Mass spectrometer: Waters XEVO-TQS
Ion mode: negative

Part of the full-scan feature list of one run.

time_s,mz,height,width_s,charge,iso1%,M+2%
387,135.218,1.7e7,69,-,-,-
387,234.410,1.6e7,35,-,-,-
387,234.346,1.5e7,16,-,-,-
387,136.819,1.4e7,69,-,-,-
387,134.322,1.3e7,73,-,-,-
387,136.563,1.3e7,20,-,-,-
387,234.282,1.2e7,57,-,-,-
387,137.011,1.2e7,69,-,-,-
387,136.627,1.2e7,43,-,-,-
387,136.691,1.1e7,73,-,-,-
387,304.845,1.1e7,20,-,-,-
387,136.435,1.1e7,27,-,-,-
387,304.717,1.1e7,20,-,-,-
387,136.883,1.1e7,106,-,-,-
387,137.075,1.0e7,90,-,-,-
387,147.001,9.7e6,22,-,-,-
387,147.130,9.2e6,57,-,-,-
387,136.499,9.1e6,96,-,-,-
387,305.101,8.9e6,18,-,-,-
387,305.165,8.2e6,22,-,-,-
387,304.461,7.0e6,20,-,-,-
387,336.796,6.1e6,10,-,-,-
387,160.129,5.7e6,16,-,-,-
387,146.425,5.2e6,29,-,-,-
387,226.982,4.8e6,59,-,-,-
387,224.357,4.0e6,39,-,-,-
389,232.553,2.7e7,37,-,-,-
389,232.489,2.7e7,35,-,-,-
389,234.666,2.3e7,49,-,-,-
389,232.617,2.3e7,37,-,-,-
389,232.938,2.2e7,57,-,-,-
389,234.731,2.2e7,33,-,-,-
389,232.425,2.0e7,55,-,-,-
389,234.474,2.0e7,33,-,-,-
389,233.002,2.0e7,61,-,-,-
389,234.859,1.9e7,43,-,-,-
389,232.297,1.8e7,55,-,-,-
389,235.051,1.6e7,16,-,-,-
389,230.632,1.6e7,51,-,-,-
389,230.696,1.5e7,53,-,-,-
389,232.233,1.3e7,51,-,-,-
389,235.115,1.3e7,14,-,-,-
389,230.824,1.3e7,20,-,-,-
389,230.888,1.2e7,57,-,-,-
389,231.017,1.0e7,57,-,-,-
389,230.248,9.5e6,61,-,-,-
389,235.179,8.3e6,33,-,-,-
389,236.780,7.9e6,67,-,-,-
389,236.651,7.9e6,59,-,-,-
389,337.116,7.2e6,16,-,-,-
389,236.587,6.9e6,61,-,-,-
389,146.553,6.9e6,51,-,-,-
389,236.844,6.9e6,22,-,-,-
389,237.036,6.7e6,33,-,-,-
389,236.908,6.6e6,65,-,-,-
389,159.745,6.5e6,67,-,-,-
389,336.860,6.4e6,16,-,-,-
389,159.425,4.8e6,33,-,-,-
389,232.169,4.1e6,16,-,-,-
392,454.669,2.6e7,12,-,-,-
392,455.501,2.3e7,14,-,-,-
392,455.437,2.3e7,12,-,-,-
392,232.745,2.3e7,59,-,-,-
392,327.768,2.1e7,12,-,-,-
392,328.344,1.7e7,8,-,-,-
392,455.565,1.7e7,12,-,-,-
392,328.408,1.2e7,8,-,-,-
392,328.472,1.1e7,8,-,-,-
392,455.757,9.9e6,10,-,-,-
392,455.693,9.8e6,12,-,-,-
392,324.438,7.4e6,10,-,-,-
392,337.052,6.2e6,12,-,-,-
392,256.117,5.7e6,16,-,-,-
394,455.309,2.7e7,12,-,-,-
394,454.605,1.9e7,10,-,-,-
394,422.912,1.7e7,12,-,-,-
394,422.848,1.7e7,12,-,-,-
394,455.629,1.6e7,10,-,-,-
394,255.285,4.0e6,16,-,-,-
396,175.434,7.1e6,41,-,-,-
396,247.409,5.1e6,18,-,-,-
398,255.861,7.9e6,22,-,-,-
398,255.733,7.4e6,59,-,-,-
398,255.413,7.3e6,16,-,-,-
398,226.470,3.6e6,16,-,-,-
400,179.276,5.2e6,18,-,-,-
400,247.729,3.7e6,43,-,-,-
402,247.473,5.3e6,29,-,-,-
404,233.066,1.7e7,37,-,-,-
404,233.194,9.6e6,61,-,-,-
404,180.365,4.2e6,14,-,-,-
406,338.525,2.7e7,8,-,-,-
406,341.598,2.3e7,8,-,-,-
406,233.130,1.3e7,65,-,-,-
406,231.081,9.5e6,61,-,-,-
406,236.459,7.2e6,51,-,-,-
406,159.617,7.2e6,63,-,-,-
406,159.873,7.1e6,65,-,-,-
406,159.809,7.1e6,39,-,-,-
406,227.046,5.1e6,43,-,-,-
408,234.923,1.8e7,51,-,-,-
408,234.987,1.7e7,37,-,-,-
408,230.376,1.1e7,67,-,-,-
408,230.312,9.4e6,53,-,-,-
408,236.716,7.9e6,63,-,-,-
408,236.523,7.4e6,63,-,-,-
408,135.282,7.2e6,69,-,-,-
408,236.972,6.9e6,33,-,-,-
408,160.065,5.9e6,65,-,-,-
408,159.489,5.8e6,53,-,-,-
410,234.795,2.0e7,37,-,-,-
410,137.139,9.1e6,55,-,-,-
410,132.273,8.2e6,63,-,-,-
410,247.601,5.7e6,45,-,-,-
410,247.537,5.6e6,18,-,-,-
412,232.874,2.2e7,57,-,-,-
412,232.681,2.2e7,37,-,-,-
412,132.529,2.1e7,75,-,-,-
412,234.602,2.0e7,51,-,-,-
412,132.401,1.8e7,80,-,-,-
412,232.361,1.8e7,55,-,-,-
412,230.760,1.4e7,53,-,-,-
412,230.568,1.4e7,49,-,-,-
412,132.337,1.4e7,71,-,-,-
412,230.953,1.3e7,35,-,-,-
412,230.504,1.3e7,53,-,-,-
412,230.440,1.1e7,61,-,-,-
414,136.755,1.2e7,80,-,-,-
414,312.721,5.3e6,24,-,-,-
414,160.129,5.3e6,24,-,-,-
414,133.297,5.2e6,49,-,-,-
414,237.100,4.8e6,27,-,-,-
418,159.681,7.3e6,71,-,-,-
418,168.390,5.8e6,35,-,-,-
418,159.553,5.8e6,63,-,-,-
420,249.778,1.2e7,14,-,-,-
420,255.605,7.0e6,77,-,-,-
420,226.598,5.9e6,27,-,-,-
424,312.657,5.8e6,27,-,-,-
424,237.036,5.4e6,16,-,-,-
426,159.937,6.4e6,69,-,-,-
426,236.844,6.3e6,37,-,-,-
426,297.546,6.0e6,65,-,-,-
426,213.151,5.5e6,18,-,-,-
426,146.681,4.7e6,22,-,-,-
428,231.145,7.1e6,55,-,-,-
428,312.849,5.3e6,24,-,-,-
428,226.470,4.9e6,27,-,-,-
430,234.218,6.8e6,10,-,-,-
430,313.297,5.4e6,10,-,-,-
432,256.053,6.2e6,29,-,-,-
432,312.081,5.8e6,24,-,-,-
432,311.953,5.7e6,16,-,-,-
432,313.169,5.2e6,14,-,-,-
434,312.017,5.8e6,16,-,-,-
434,156.287,4.8e6,16,-,-,-
434,146.937,4.8e6,16,-,-,-
436,313.105,6.5e6,12,-,-,-
436,312.209,6.1e6,12,-,-,-
438,225.125,6.3e6,67,-,-,-
438,227.046,5.4e6,10,-,-,-
438,313.041,5.2e6,33,-,-,-
440,157.312,6.4e6,47,-,-,-
445,255.925,8.5e6,41,-,-,-
445,212.639,7.3e6,29,-,-,-
445,255.669,7.0e6,75,-,-,-
445,296.649,5.1e6,27,-,-,-
447,765.299,8.4e6,49,-,-,-
447,768.179,6.7e6,37,-,-,-
447,768.051,6.2e6,39,-,-,-
447,805.438,5.0e6,20,-,-,-
449,227.110,9.3e6,20,-,-,-
449,764.914,8.0e6,47,-,-,-
449,255.797,7.3e6,67,-,-,-
451,226.982,1.0e7,27,-,-,-
451,226.918,8.6e6,94,-,-,-
451,742.124,5.4e6,18,-,-,-
453,765.042,8.7e6,43,-,-,-
453,832.262,5.9e6,39,-,-,-
453,832.326,4.6e6,29,-,-,-
455,227.046,7.7e6,14,-,-,-
455,212.831,5.7e6,22,-,-,-
457,213.087,7.9e6,37,-,-,-
457,767.923,7.1e6,39,-,-,-
457,765.491,6.9e6,35,-,-,-
457,213.151,6.0e6,10,-,-,-
459,255.413,1.0e7,47,-,-,-
459,255.477,9.9e6,69,-,-,-
459,255.541,9.6e6,67,-,-,-
459,255.349,9.4e6,73,-,-,-
459,226.598,7.4e6,31,-,-,-
459,226.534,7.3e6,75,-,-,-
461,765.106,7.6e6,55,-,-,-
461,763.954,7.5e6,37,-,-,-
461,764.850,7.4e6,55,-,-,-
461,834.310,5.8e6,35,-,-,-
461,248.177,5.3e6,18,-,-,-
463,765.555,6.7e6,35,-,-,-
463,765.235,6.7e6,41,-,-,-
463,248.113,5.8e6,43,-,-,-
